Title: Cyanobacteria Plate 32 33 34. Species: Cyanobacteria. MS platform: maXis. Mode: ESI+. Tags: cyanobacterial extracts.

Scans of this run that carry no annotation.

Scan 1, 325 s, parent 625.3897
184.9607 / 6%; 269.9355 / 4%; 292.9172 / 7%; 331.9506 / 8%; 354.9414 / 6%; 369.9748 / 5%; 393.9665 / 13%; 394.9734 / 5%; 395.9728 / 5%; 455.9915 / 7%; 475.9868 / 6%; 477.9893 / 11%; 540.0044 / 14%; 540.9993 / 7%; 558.0180 / 8%; 622.0281 / 100%; 623.0295 / 45%; 625.3909 / 31%

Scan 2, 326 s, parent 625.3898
125.9876 / 4%; 190.9754 / 4%; 274.9336 / 4%; 287.9501 / 4%; 290.9432 / 4%; 351.9549 / 7%; 393.9687 / 4%; 413.9756 / 4%; 414.9820 / 4%; 415.9712 / 6%; 455.9911 / 6%; 475.9920 / 5%; 477.9875 / 10%; 540.0061 / 9%; 558.0168 / 4%; 622.0272 / 100%; 623.0322 / 41%; 625.3898 / 16%

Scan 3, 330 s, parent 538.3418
171.0603 / 8%; 538.3414 / 100%

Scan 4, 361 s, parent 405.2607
293.1310 / 4%; 405.2592 / 100%

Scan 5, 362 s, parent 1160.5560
570.2865 / 3%; 586.3137 / 4%; 587.3315 / 3%; 591.2687 / 100%; 592.2728 / 44%; 593.2756 / 18%; 593.3351 / 4%; 1160.5583 / 5%

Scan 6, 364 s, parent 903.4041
109.1006 / 4%; 335.1251 / 100%; 336.1271 / 21%; 337.1308 / 6%; 338.1376 / 3%; 591.2683 / 11%; 592.2878 / 5%

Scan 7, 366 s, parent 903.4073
335.1254 / 100%; 335.1709 / 13%; 336.1295 / 28%; 591.2668 / 11%; 607.2487 / 5%; 901.4296 / 6%

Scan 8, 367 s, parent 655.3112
343.1482 / 8%; 449.1978 / 3%; 465.2199 / 3%; 493.2288 / 4%; 494.2291 / 4%; 495.2298 / 4%; 507.2387 / 4%; 526.2638 / 3%; 535.2725 / 4%; 536.2726 / 3%; 567.2586 / 8%; 579.4043 / 3%; 594.2850 / 3%; 595.2895 / 19%; 596.2891 / 11%; 627.2976 / 3%; 652.3281 / 3%; 655.3115 / 100%

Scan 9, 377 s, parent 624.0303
287.9465 / 3%; 289.9426 / 3%; 371.9602 / 3%; 393.9684 / 10%; 455.9878 / 4%; 477.9854 / 7%; 540.0040 / 10%; 622.0286 / 100%

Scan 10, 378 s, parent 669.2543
505.2194 / 5%; 511.2369 / 4%; 533.2176 / 5%; 537.2481 / 4%; 539.2264 / 9%; 545.6397 / 4%; 553.2451 / 22%; 554.2512 / 13%; 555.2434 / 5%; 565.2303 / 5%; 566.2366 / 4%; 567.2214 / 21%; 568.2285 / 9%; 582.2428 / 30%; 583.2479 / 15%; 584.2521 / 4%; 595.2209 / 5%; 669.2534 / 100%

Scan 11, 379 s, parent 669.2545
511.2273 / 5%; 512.2388 / 6%; 518.1964 / 6%; 521.2155 / 7%; 533.2183 / 7%; 537.2447 / 8%; 539.2278 / 9%; 550.2147 / 5%; 553.2420 / 23%; 554.2480 / 15%; 555.2520 / 5%; 565.2441 / 7%; 567.2244 / 20%; 568.2262 / 11%; 582.2469 / 37%; 583.2501 / 24%; 595.2110 / 5%; 669.2535 / 100%

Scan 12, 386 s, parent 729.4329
159.0770 / 9%; 191.1050 / 12%; 192.1098 / 10%; 259.1261 / 12%; 261.1470 / 9%; 273.1457 / 28%; 274.1543 / 24%; 275.1611 / 9%; 296.2132 / 9%; 302.1421 / 16%; 353.2030 / 11%; 357.2005 / 10%; 381.2063 / 6%; 382.2095 / 29%; 385.1593 / 9%; 396.2249 / 13%; 421.2380 / 7%; 729.4334 / 100%

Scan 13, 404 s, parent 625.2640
204.9740 / 6%; 247.9362 / 6%; 269.9391 / 5%; 287.9633 / 4%; 288.9323 / 4%; 290.9267 / 4%; 331.9503 / 9%; 349.9647 / 4%; 352.9581 / 4%; 393.9673 / 9%; 413.9844 / 5%; 416.9670 / 5%; 455.9856 / 4%; 477.9881 / 5%; 540.0023 / 9%; 622.0294 / 100%; 623.0313 / 33%; 625.2623 / 13%

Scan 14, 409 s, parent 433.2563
209.1122 / 5%; 433.2563 / 100%

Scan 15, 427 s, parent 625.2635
135.0818 / 6%; 246.9158 / 6%; 268.9312 / 5%; 288.9288 / 5%; 289.9407 / 6%; 311.9513 / 5%; 353.9593 / 7%; 393.9687 / 5%; 413.9884 / 6%; 475.9933 / 9%; 477.9885 / 6%; 478.2195 / 6%; 533.2160 / 9%; 539.9996 / 18%; 558.0157 / 6%; 622.0274 / 100%; 623.0334 / 35%; 625.2619 / 21%

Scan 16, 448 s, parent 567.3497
269.1185 / 5%; 565.3575 / 5%; 567.3482 / 100%

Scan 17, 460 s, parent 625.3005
245.9304 / 6%; 250.9167 / 6%; 274.9317 / 8%; 287.9452 / 9%; 331.9576 / 8%; 393.9714 / 7%; 455.9856 / 7%; 477.9942 / 10%; 540.0045 / 9%; 541.0106 / 7%; 552.2774 / 8%; 565.2758 / 15%; 566.2734 / 7%; 622.0291 / 100%; 623.0315 / 50%; 623.1227 / 6%; 623.2871 / 6%; 625.2991 / 33%

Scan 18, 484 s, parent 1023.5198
135.0808 / 17%; 209.1149 / 21%; 265.1770 / 26%; 266.1878 / 12%; 325.1831 / 11%; 493.2574 / 7%; 1019.5612 / 6%; 1021.5813 / 6%; 1023.5221 / 100%

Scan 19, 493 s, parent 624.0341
503.2422 / 6%; 504.2435 / 4%; 515.2396 / 4%; 531.2355 / 12%; 532.2383 / 5%; 533.2472 / 4%; 540.0055 / 9%; 549.2505 / 7%; 550.2553 / 10%; 551.2656 / 11%; 552.2647 / 5%; 559.2337 / 12%; 560.2358 / 6%; 577.2448 / 5%; 605.2733 / 17%; 606.2786 / 12%; 607.2798 / 4%; 622.0283 / 100%

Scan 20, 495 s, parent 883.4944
191.1088 / 6%; 881.4990 / 5%; 883.4925 / 100%

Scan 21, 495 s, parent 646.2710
172.0954 / 7%; 254.0997 / 11%; 255.1004 / 8%; 499.1607 / 7%; 499.2130 / 14%; 527.2443 / 9%; 533.2550 / 17%; 537.2249 / 17%; 555.2411 / 19%; 557.2788 / 10%; 572.2341 / 22%; 573.2288 / 12%; 581.2125 / 35%; 582.2201 / 11%; 583.2206 / 9%; 583.2924 / 8%; 627.2422 / 10%; 646.2701 / 100%

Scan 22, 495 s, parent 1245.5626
623.2849 / 100%; 624.2884 / 40%; 625.2936 / 12%; 626.2935 / 4%

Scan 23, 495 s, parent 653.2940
446.2075 / 6%; 489.2253 / 13%; 502.2352 / 9%; 515.1992 / 5%; 534.2157 / 6%; 548.2372 / 6%; 575.2657 / 36%; 576.2656 / 19%; 577.2681 / 7%; 603.2520 / 7%; 604.2567 / 9%; 607.2838 / 5%; 617.2679 / 8%; 619.2988 / 7%; 635.2888 / 27%; 636.2919 / 8%; 637.2956 / 7%; 653.2961 / 100%

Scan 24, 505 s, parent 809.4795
109.1017 / 6%; 199.1546 / 6%; 223.1546 / 6%; 315.1081 / 5%; 491.2591 / 17%; 492.2734 / 7%; 543.2913 / 5%; 560.2974 / 7%; 807.4688 / 42%; 809.4780 / 100%

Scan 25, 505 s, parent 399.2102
296.2959 / 4%; 323.2834 / 3%; 397.2321 / 3%; 399.2107 / 100%

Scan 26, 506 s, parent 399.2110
156.1345 / 3%; 243.0735 / 3%; 296.2935 / 2%; 399.2114 / 100%

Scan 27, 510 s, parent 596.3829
431.1837 / 3%; 447.2181 / 8%; 460.2260 / 6%; 461.2290 / 13%; 462.2366 / 5%; 473.2326 / 4%; 493.2538 / 3%; 505.2228 / 11%; 506.2233 / 5%; 533.2531 / 29%; 534.2554 / 23%; 535.2590 / 7%; 593.2753 / 100%; 594.2780 / 95%; 596.3786 / 9%

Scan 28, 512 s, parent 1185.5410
593.2753 / 100%; 594.2773 / 38%; 595.2816 / 11%

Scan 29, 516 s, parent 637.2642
479.2419 / 4%; 491.2430 / 29%; 492.2431 / 13%; 493.2525 / 5%; 501.2249 / 13%; 502.2281 / 4%; 504.2456 / 3%; 505.2550 / 7%; 533.2571 / 5%; 535.2346 / 10%; 536.2358 / 4%; 550.2565 / 73%; 551.2596 / 29%; 552.2643 / 10%; 553.2768 / 4%; 563.2297 / 11%; 564.2299 / 4%; 637.2635 / 100%

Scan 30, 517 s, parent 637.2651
491.2432 / 33%; 492.2465 / 13%; 501.2274 / 10%; 502.2339 / 4%; 505.2585 / 6%; 506.2664 / 3%; 518.2308 / 3%; 535.2299 / 8%; 536.2344 / 4%; 549.2486 / 3%; 550.2558 / 81%; 550.3514 / 3%; 551.2584 / 33%; 552.2609 / 7%; 563.2303 / 8%; 564.2305 / 6%; 577.2458 / 3%; 637.2656 / 100%

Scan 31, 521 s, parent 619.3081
331.9500 / 76%; 351.9523 / 26%; 393.9731 / 41%; 413.9776 / 40%; 415.9738 / 36%; 433.2434 / 26%; 455.9825 / 34%; 477.9925 / 65%; 503.2375 / 42%; 531.2352 / 73%; 540.0060 / 84%; 549.2430 / 30%; 550.2556 / 58%; 551.2529 / 36%; 558.0167 / 29%; 559.2274 / 51%; 605.2748 / 42%; 619.3110 / 100%

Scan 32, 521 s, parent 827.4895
315.1057 / 10%; 357.2060 / 6%; 491.2609 / 20%; 492.2662 / 6%; 493.2759 / 23%; 565.2938 / 8%; 619.3063 / 20%; 620.3159 / 15%; 659.3587 / 6%; 699.3982 / 13%; 700.4116 / 9%; 781.4478 / 28%; 782.4499 / 14%; 807.4625 / 7%; 809.4836 / 8%; 810.4855 / 6%; 825.4728 / 71%; 827.4900 / 100%

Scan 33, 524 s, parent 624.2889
269.9357 / 7%; 289.9486 / 5%; 331.9538 / 6%; 393.9723 / 9%; 395.9726 / 5%; 413.9790 / 6%; 455.9834 / 5%; 457.9901 / 6%; 475.9961 / 12%; 477.9906 / 8%; 531.2367 / 6%; 540.0056 / 18%; 550.2590 / 6%; 551.2591 / 8%; 558.0107 / 7%; 559.2375 / 5%; 622.0282 / 100%; 624.2877 / 23%

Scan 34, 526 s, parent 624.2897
333.9516 / 4%; 351.9622 / 4%; 393.9688 / 8%; 455.9874 / 7%; 475.9902 / 6%; 477.9920 / 4%; 485.2306 / 4%; 503.2430 / 6%; 531.2360 / 5%; 540.0050 / 11%; 541.0130 / 4%; 550.2607 / 5%; 551.2617 / 5%; 558.0111 / 7%; 605.2734 / 3%; 622.0298 / 100%; 622.1133 / 5%; 624.2881 / 18%

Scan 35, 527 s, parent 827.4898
123.0412 / 7%; 315.1025 / 9%; 493.2758 / 29%; 494.2815 / 15%; 495.2238 / 9%; 576.2943 / 7%; 659.3686 / 11%; 660.3781 / 8%; 725.3857 / 17%; 741.4186 / 21%; 742.4172 / 14%; 767.4338 / 7%; 781.4489 / 16%; 782.4517 / 16%; 809.4737 / 12%; 810.4899 / 7%; 825.4749 / 40%; 827.4881 / 100%

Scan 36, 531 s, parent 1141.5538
533.2518 / 12%; 534.2574 / 9%; 535.2686 / 100%; 535.3375 / 5%; 536.2710 / 42%; 537.2695 / 9%; 607.2892 / 61%; 608.2905 / 28%; 609.3000 / 9%

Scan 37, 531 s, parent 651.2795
479.2402 / 5%; 491.2427 / 22%; 492.2448 / 9%; 493.2559 / 9%; 501.2308 / 8%; 502.2346 / 4%; 504.2416 / 4%; 505.2547 / 7%; 519.2305 / 9%; 535.2346 / 6%; 537.2450 / 5%; 550.2565 / 63%; 551.2607 / 34%; 552.2677 / 15%; 553.2767 / 4%; 563.2277 / 15%; 564.2285 / 6%; 651.2791 / 100%

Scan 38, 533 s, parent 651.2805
329.1736 / 7%; 479.2522 / 11%; 491.2437 / 14%; 492.2484 / 12%; 493.2572 / 6%; 501.2326 / 14%; 502.2307 / 13%; 505.2612 / 6%; 519.2367 / 7%; 523.2272 / 6%; 535.2328 / 10%; 537.2499 / 12%; 550.2583 / 72%; 551.2585 / 39%; 552.2659 / 27%; 563.2274 / 11%; 564.2336 / 6%; 651.2799 / 100%

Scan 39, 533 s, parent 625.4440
269.9434 / 10%; 289.9373 / 8%; 309.2451 / 14%; 331.9572 / 9%; 373.9701 / 9%; 393.9655 / 13%; 475.9901 / 14%; 477.2234 / 10%; 503.2440 / 12%; 521.2531 / 12%; 539.2397 / 27%; 540.0073 / 12%; 550.2531 / 22%; 551.2581 / 28%; 559.2296 / 12%; 622.0280 / 100%; 623.0276 / 41%; 623.2849 / 89%

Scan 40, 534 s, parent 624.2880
247.9993 / 4%; 267.9402 / 3%; 351.9557 / 3%; 393.9688 / 6%; 411.9775 / 4%; 413.9819 / 3%; 415.9764 / 6%; 455.9845 / 5%; 475.9918 / 10%; 477.9893 / 5%; 540.0069 / 15%; 541.0070 / 3%; 550.2531 / 7%; 558.0165 / 3%; 577.2331 / 4%; 605.2792 / 5%; 622.0289 / 100%; 624.2878 / 10%

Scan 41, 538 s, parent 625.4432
206.9689 / 8%; 246.9202 / 8%; 274.9324 / 8%; 289.9419 / 14%; 411.9865 / 9%; 413.9765 / 11%; 455.9870 / 7%; 485.2237 / 9%; 515.2459 / 8%; 540.0050 / 16%; 541.0084 / 11%; 550.2658 / 11%; 563.2633 / 21%; 564.2637 / 8%; 609.4036 / 8%; 622.0251 / 100%; 623.0296 / 45%; 623.2820 / 57%

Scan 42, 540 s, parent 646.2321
415.1888 / 11%; 416.1908 / 9%; 493.1789 / 6%; 503.2407 / 6%; 519.1946 / 11%; 537.2010 / 11%; 551.1971 / 7%; 555.2118 / 8%; 565.1942 / 6%; 567.1973 / 9%; 584.2138 / 16%; 593.1973 / 8%; 625.2209 / 10%; 626.2261 / 10%; 627.2198 / 14%; 643.2318 / 100%; 644.2348 / 75%; 646.2317 / 26%

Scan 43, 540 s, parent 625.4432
269.9374 / 7%; 290.9259 / 5%; 353.9578 / 5%; 413.9774 / 5%; 415.9627 / 7%; 475.9876 / 7%; 477.9823 / 11%; 539.2393 / 17%; 540.0079 / 7%; 541.0090 / 7%; 558.0054 / 9%; 559.2303 / 6%; 563.2707 / 11%; 610.4548 / 10%; 622.0290 / 100%; 622.3053 / 8%; 623.0323 / 41%; 623.2833 / 52%

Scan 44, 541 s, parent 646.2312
415.1876 / 16%; 519.1966 / 7%; 521.1876 / 6%; 523.1882 / 7%; 538.2078 / 7%; 549.2009 / 6%; 551.1936 / 6%; 557.2225 / 6%; 566.2042 / 5%; 567.2007 / 6%; 593.1932 / 8%; 625.2219 / 11%; 626.2210 / 6%; 627.2250 / 6%; 643.2303 / 100%; 644.0085 / 8%; 644.2333 / 46%; 646.2305 / 18%

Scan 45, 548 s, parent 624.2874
269.9380 / 8%; 289.9414 / 7%; 331.9548 / 8%; 353.9523 / 6%; 393.9700 / 9%; 415.9807 / 7%; 475.9900 / 6%; 477.9909 / 12%; 503.2369 / 7%; 535.2682 / 11%; 540.0079 / 15%; 545.2540 / 19%; 558.0183 / 7%; 573.2458 / 15%; 574.2376 / 7%; 591.2625 / 6%; 622.0269 / 100%; 624.2892 / 37%

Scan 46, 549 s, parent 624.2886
289.9428 / 6%; 331.9517 / 9%; 393.9710 / 6%; 413.9788 / 8%; 415.9691 / 6%; 475.9937 / 11%; 477.9897 / 8%; 535.2682 / 9%; 540.0063 / 13%; 545.2546 / 15%; 546.2516 / 8%; 558.0098 / 7%; 564.2708 / 7%; 565.2653 / 6%; 573.2520 / 16%; 605.2686 / 6%; 622.0292 / 100%; 624.2892 / 36%

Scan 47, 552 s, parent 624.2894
422.2464 / 5%; 459.2178 / 8%; 485.2321 / 9%; 486.2073 / 7%; 503.2416 / 11%; 513.2242 / 7%; 535.2667 / 12%; 540.0029 / 8%; 545.2538 / 78%; 546.2570 / 26%; 547.2633 / 7%; 564.2715 / 9%; 573.2493 / 25%; 574.2530 / 15%; 605.2750 / 30%; 606.2809 / 10%; 622.0279 / 41%; 624.2889 / 100%

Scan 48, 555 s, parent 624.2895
421.2382 / 10%; 422.2447 / 10%; 477.2276 / 10%; 485.2334 / 8%; 513.2303 / 8%; 535.2690 / 12%; 536.2739 / 9%; 545.2541 / 100%; 546.2550 / 45%; 547.2608 / 10%; 563.2599 / 9%; 564.2692 / 11%; 573.2487 / 37%; 574.2525 / 12%; 605.2746 / 31%; 606.2805 / 15%; 622.0295 / 68%; 624.2881 / 87%

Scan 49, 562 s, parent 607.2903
135.0832 / 7%; 447.2253 / 6%; 461.2272 / 5%; 462.2306 / 6%; 505.2101 / 7%; 533.2531 / 22%; 534.2559 / 19%; 535.2716 / 17%; 579.2899 / 6%; 604.4164 / 22%; 605.4272 / 15%; 607.2894 / 100%

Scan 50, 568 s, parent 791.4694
159.0645 / 5%; 211.1093 / 3%; 243.0844 / 3%; 268.2135 / 3%; 299.1972 / 5%; 305.2096 / 6%; 306.2130 / 9%; 311.2555 / 3%; 360.2645 / 3%; 489.2450 / 52%; 490.2506 / 11%; 500.1984 / 4%; 543.2894 / 27%; 544.2919 / 11%; 609.4499 / 6%; 771.4995 / 3%; 789.4965 / 3%; 791.4697 / 100%

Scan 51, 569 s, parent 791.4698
105.0675 / 7%; 133.1003 / 4%; 135.0809 / 3%; 145.0974 / 3%; 157.1001 / 4%; 185.0398 / 3%; 243.0840 / 3%; 305.2101 / 9%; 306.2128 / 9%; 311.2551 / 4%; 313.2673 / 5%; 359.2585 / 5%; 489.2480 / 37%; 490.2486 / 10%; 491.2534 / 3%; 543.2918 / 14%; 544.2925 / 6%; 791.4693 / 100%

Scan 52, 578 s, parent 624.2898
248.9773 / 4%; 287.9477 / 4%; 289.9403 / 4%; 331.9543 / 5%; 351.9629 / 4%; 393.9684 / 7%; 414.9710 / 4%; 415.9682 / 6%; 455.9875 / 5%; 475.9878 / 14%; 477.2372 / 5%; 477.9872 / 8%; 540.0066 / 11%; 541.0044 / 4%; 545.2501 / 5%; 547.2657 / 6%; 622.0283 / 100%; 624.2875 / 11%

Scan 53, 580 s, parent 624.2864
267.9413 / 3%; 269.9316 / 4%; 285.9531 / 3%; 289.9490 / 4%; 331.9563 / 5%; 351.9570 / 4%; 352.9397 / 4%; 393.9666 / 4%; 413.9756 / 7%; 415.9757 / 6%; 455.9837 / 4%; 472.2237 / 5%; 540.0067 / 11%; 545.2490 / 4%; 546.2567 / 4%; 558.0126 / 4%; 622.0273 / 100%; 624.2899 / 5%

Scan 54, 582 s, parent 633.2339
329.2426 / 13%; 459.2120 / 14%; 485.2330 / 16%; 486.2035 / 17%; 487.2119 / 20%; 499.2114 / 10%; 530.2110 / 11%; 531.2010 / 46%; 532.2012 / 17%; 533.2142 / 53%; 534.2208 / 16%; 545.2534 / 10%; 559.2698 / 65%; 559.3220 / 11%; 587.2620 / 13%; 605.2633 / 11%; 619.2886 / 15%; 633.2318 / 100%

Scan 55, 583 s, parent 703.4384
216.1399 / 22%; 307.1514 / 28%; 308.1546 / 12%; 448.1966 / 5%; 703.4380 / 100%

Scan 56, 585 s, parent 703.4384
163.0345 / 5%; 216.1427 / 16%; 216.1665 / 5%; 217.1455 / 5%; 307.1509 / 59%; 308.1591 / 7%; 398.2985 / 6%; 447.2013 / 10%; 448.2049 / 9%; 619.4164 / 5%; 703.4374 / 100%

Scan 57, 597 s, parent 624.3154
447.2163 / 3%; 459.2165 / 4%; 460.2239 / 8%; 461.2315 / 10%; 462.2356 / 5%; 533.2544 / 6%; 534.2575 / 4%; 561.2862 / 47%; 562.2892 / 31%; 563.2912 / 6%; 593.2744 / 6%; 594.2806 / 3%; 621.3093 / 100%; 622.0275 / 4%; 622.3117 / 87%; 624.3156 / 4%

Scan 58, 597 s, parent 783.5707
301.1408 / 4%; 307.2263 / 7%; 359.2545 / 5%; 392.3146 / 3%; 393.0213 / 4%; 393.2972 / 100%; 394.3008 / 26%; 395.2304 / 5%; 395.3037 / 7%; 413.2650 / 39%; 413.3326 / 4%; 414.2678 / 17%; 415.2727 / 5%; 591.4415 / 5%; 621.3100 / 5%; 643.2852 / 10%; 644.2891 / 4%; 781.5130 / 5%

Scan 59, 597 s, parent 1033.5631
413.2661 / 4%; 643.2880 / 100%; 644.2919 / 44%; 645.2911 / 15%

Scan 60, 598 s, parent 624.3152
460.2237 / 6%; 461.2317 / 6%; 533.2529 / 4%; 561.2858 / 26%; 562.2886 / 16%; 563.2934 / 3%; 593.2770 / 4%; 621.3080 / 100%; 622.0298 / 6%; 622.3114 / 68%
